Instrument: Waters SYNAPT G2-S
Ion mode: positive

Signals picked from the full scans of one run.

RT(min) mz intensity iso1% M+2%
9.33 277.140 1.4e2 - -
9.35 190.928 3.6e2 - -
9.35 89.933 3.4e2 - -
9.35 156.036 3.4e2 - -
9.35 219.133 2.1e2 - -
9.35 143.974 1.9e2 - -
9.35 175.105 1.5e2 - -
9.36 257.171 4.5e2 - -
9.36 142.960 3.6e2 - -
9.36 351.241 3.0e2 - -
9.36 91.047 2.1e2 - -
9.36 181.118 2.0e2 - -
9.36 100.503 2.0e2 - -
9.36 179.138 1.4e2 - -
9.38 116.968 3.8e2 - -
9.38 192.943 2.8e2 - -
9.38 101.053 2.5e2 - -
9.38 158.091 2.3e2 - -
9.38 197.123 1.6e2 - -
9.38 193.114 1.4e2 - -
9.38 153.085 1.3e2 - -
9.38 161.127 1.2e2 - -
9.40 191.937 2.3e2 - -
9.40 156.885 2.2e2 - -
9.40 193.156 1.7e2 - -
9.40 117.063 1.1e2 - -
9.43 397.166 3.0e2 - -
9.43 172.129 2.1e2 - -
9.43 124.949 2.1e2 - -
9.48 138.984 2.3e2 - -
9.48 102.947 1.9e2 - -
9.51 77.031 2.9e2 - -
9.51 281.171 1.0e2 - -
9.53 245.133 4.6e2 - -
9.53 323.080 3.1e2 - -
9.53 207.132 2.4e2 - -
9.53 309.205 2.3e2 - -
9.53 263.159 1.9e2 - -
9.53 243.883 1.9e2 - -
9.53 309.188 1.5e2 - -
